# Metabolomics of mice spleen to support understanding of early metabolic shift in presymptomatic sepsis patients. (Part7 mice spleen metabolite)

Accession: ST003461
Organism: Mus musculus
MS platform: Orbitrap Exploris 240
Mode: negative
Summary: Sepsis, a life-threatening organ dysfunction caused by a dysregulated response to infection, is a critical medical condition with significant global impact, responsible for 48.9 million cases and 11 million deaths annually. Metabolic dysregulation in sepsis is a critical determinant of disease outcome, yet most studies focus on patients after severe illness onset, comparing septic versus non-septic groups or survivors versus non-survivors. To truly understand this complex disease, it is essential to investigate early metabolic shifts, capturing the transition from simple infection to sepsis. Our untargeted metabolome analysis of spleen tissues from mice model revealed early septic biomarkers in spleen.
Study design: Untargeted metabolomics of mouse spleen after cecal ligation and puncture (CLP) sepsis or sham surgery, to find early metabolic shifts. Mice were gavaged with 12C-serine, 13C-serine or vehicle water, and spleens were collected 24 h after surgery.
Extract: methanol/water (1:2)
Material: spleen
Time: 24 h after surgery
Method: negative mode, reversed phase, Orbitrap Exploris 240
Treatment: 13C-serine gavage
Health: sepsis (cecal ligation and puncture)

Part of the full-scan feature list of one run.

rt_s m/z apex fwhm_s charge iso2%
380 306.146 1.3e5 3 - -
380 415.220 1.3e5 5 - -
380 359.113 1.2e5 3 - -
380 314.133 1.2e5 3 - -
380 387.056 1.1e5 4 - -
380 626.224 1.0e5 2 - -
380 203.087 9.9e4 3 - -
380 312.079 9.1e4 3 - -
380 255.152 8.9e4 3 - -
380 342.122 8.5e4 3 - -
380 407.193 7.9e4 4 - -
380 464.982 7.2e4 3 - -
380 571.214 7.1e4 3 - -
380 608.367 3.5e5 3 - -
380 576.226 2.3e5 3 - -
380 328.073 2.2e5 4 - -
380 345.125 1.8e5 3 - -
380 544.372 1.8e5 3 - -
380 796.412 1.4e5 2 - -
380 480.207 1.1e5 3 - -
380 320.162 1.1e5 3 - -
380 118.993 9.4e4 132 - -
380 806.440 9.4e4 2 - -
380 741.404 9.4e4 3 - -
380 333.076 8.5e4 3 - -
380 823.432 6.6e4 3 - -
381 727.335 4.0e5 3 2 -
381 314.209 2.9e5 3 - -
381 834.402 2.7e5 3 2 -
381 596.305 2.4e5 3 - -
381 560.367 2.2e5 4 - -
381 359.172 1.2e5 2 - -
381 772.385 1.1e5 2 - -
381 650.792 1.0e5 3 2 -
381 438.073 9.4e4 3 - -
381 318.044 7.0e4 4 - -
381 362.054 6.9e4 5 - -
381 290.115 5.5e5 3 - -
381 165.019 4.0e5 5 1 -
381 691.817 3.5e5 3 2 -
381 859.444 2.1e5 3 2 -
381 121.029 1.8e5 5 - -
381 380.183 1.4e5 2 - -
381 476.217 9.1e4 3 - -
381 383.230 7.9e4 2 - -
381 328.188 7.6e4 3 - -
381 708.324 6.7e4 3 - -
382 625.819 5.5e5 3 2 -
382 493.304 2.9e5 3 - -
382 505.192 2.6e5 3 - -
382 427.175 1.9e5 3 - -
382 454.195 1.4e5 3 - -
382 217.866 7.8e4 7 - -
382 429.171 6.5e4 3 - -
383 317.126 4.9e5 3 1 -
383 527.286 3.5e5 2 - -
383 408.062 3.4e5 3 - -
383 679.822 2.1e5 3 2 -
383 398.034 1.9e5 3 - -
383 260.104 1.8e5 3 1 -
383 691.392 1.5e5 3 1 -
383 762.429 1.5e5 3 - -
383 259.130 1.1e5 3 - -
383 485.223 9.0e4 3 - -
383 363.065 7.9e4 3 - -
383 701.421 7.5e4 3 - -
383 388.005 7.5e4 3 - -
383 353.036 6.6e4 3 - -
383 932.471 6.4e4 3 - -
383 407.207 6.2e4 3 - -
383 718.411 6.1e4 3 - -
383 364.188 5.3e5 3 1 82
383 755.367 4.6e5 3 2 -
383 595.271 4.2e5 3 1 -
383 517.255 3.8e5 3 1 39
383 648.301 3.1e5 3 2 -
383 331.141 2.8e5 3 - -
383 402.178 2.7e5 3 - -
383 481.278 2.3e5 3 - -
383 803.367 2.0e5 3 2 -
383 544.274 1.8e5 3 1 -
383 528.268 1.5e5 3 - -
383 833.467 1.1e5 3 - -
383 478.181 1.0e5 3 - -
383 594.351 9.4e4 3 - -
383 772.458 9.0e4 3 - -
383 540.262 8.3e4 4 - -
383 441.128 7.5e4 3 - -
383 495.258 6.3e4 3 - -
384 261.088 5.0e5 3 - -
384 344.219 4.4e5 3 1 -
384 376.209 2.4e5 3 - -
384 346.181 1.9e5 3 - -
384 368.177 1.4e5 3 - -
384 473.208 1.2e5 4 - -
384 401.204 1.2e5 3 - -
384 393.199 1.2e5 3 1 -
384 948.956 1.1e5 3 2 -
384 438.037 1.0e5 3 - -
384 437.252 7.8e4 3 - -
384 458.212 7.6e4 3 - -
384 336.157 6.1e4 2 - -
385 709.859 4.7e5 3 2 -
385 772.845 2.7e5 3 2 -
385 419.042 2.1e5 3 - -
385 342.107 9.2e4 3 - -
385 456.294 7.4e4 4 - -
385 372.214 7.0e4 2 - -
385 913.435 6.6e4 3 2 -
385 304.130 4.7e5 3 1 -
385 313.100 4.2e5 3 - -
385 406.050 3.3e5 3 - -
385 690.347 2.9e5 3 1 -
385 375.121 2.3e5 3 - -
385 340.118 2.2e5 3 - -
385 315.096 1.7e5 3 - -
385 647.327 1.3e5 3 - -
385 418.124 8.2e4 3 - -
385 628.333 7.1e4 4 - -
385 824.500 6.2e4 3 - -
386 100.934 4.2e5 19 - -
386 483.208 8.7e4 3 - -
386 869.920 8.3e4 3 - -
386 470.226 6.6e4 3 - -
386 490.231 6.5e4 3 - -
387 438.073 4.6e5 3 1 -
387 778.459 3.4e5 3 1 -
387 555.286 2.7e5 3 1 -
387 651.303 2.4e5 3 2 -
387 428.045 2.1e5 3 - -
387 300.136 1.6e5 3 - -
387 418.016 7.9e4 3 - -
387 715.824 5.0e5 3 2 -
387 232.119 2.6e5 2 - -
387 393.076 2.4e5 3 - -
387 761.385 2.0e5 3 - -
387 361.138 2.0e5 3 - -
387 383.047 1.9e5 3 - -
387 362.172 1.9e5 22 - -
387 334.177 1.1e5 4 - -
387 360.178 1.1e5 4 - -
387 373.209 9.2e4 2 - -
387 961.482 8.6e4 3 2 -
387 539.006 7.3e4 3 - -
387 792.891 7.2e4 3 - -
387 315.133 7.1e4 3 - -
387 954.474 6.9e4 2 2 -
387 385.044 6.7e4 3 - -
387 666.308 6.2e4 3 - -
387 430.041 6.1e4 3 - -
388 330.204 4.8e5 3 1 -
388 584.255 1.7e5 3 - -
388 428.202 1.6e5 3 - -
388 419.241 1.0e5 3 - -
388 392.183 8.3e4 3 - -
388 350.185 6.8e4 3 - -
389 322.141 3.1e5 3 - -
389 436.134 3.1e5 3 - -
389 358.118 2.4e5 3 - -
389 848.417 2.0e5 3 2 -
389 213.964 1.9e5 4 - -
389 427.220 1.1e5 3 - -
389 357.214 1.1e5 5 1 -
389 780.365 9.8e4 3 - -
389 734.838 9.1e4 3 2 -
389 385.137 7.5e4 3 - -
389 388.094 5.3e5 3 - -
389 576.344 4.7e5 3 - -
389 890.978 3.1e5 3 2 -
389 378.065 2.6e5 3 - -
389 368.142 2.1e5 3 - -
389 395.161 2.0e5 3 - -
389 343.096 1.3e5 3 - -
389 562.300 1.2e5 3 - -
389 348.158 1.1e5 6 - -
389 357.164 7.7e4 3 - -
389 571.803 7.6e4 3 2 -
389 400.152 7.6e4 3 - -
389 369.044 7.0e4 3 - -
390 456.295 5.4e5 3 1 -
390 505.307 4.9e5 3 - -
390 396.022 3.5e5 3 - -
390 686.830 1.9e5 3 2 -
390 427.256 1.5e5 3 - -
390 398.018 1.2e5 2 - -
390 361.053 1.2e5 3 - -
390 292.130 6.8e4 3 - -
391 375.121 4.6e5 3 - -
391 419.197 3.6e5 3 - -
391 371.266 2.0e5 3 - -
391 647.381 1.5e5 3 - -
391 271.166 1.1e5 4 - -
391 784.364 9.2e4 3 - -
391 898.487 8.2e4 3 - -
391 533.190 7.4e4 3 - -
391 318.149 6.7e4 3 - -
391 307.130 4.0e5 3 - -
391 318.110 3.7e5 3 1 -
391 421.222 3.4e5 3 1 28
391 596.313 3.4e5 3 1 -
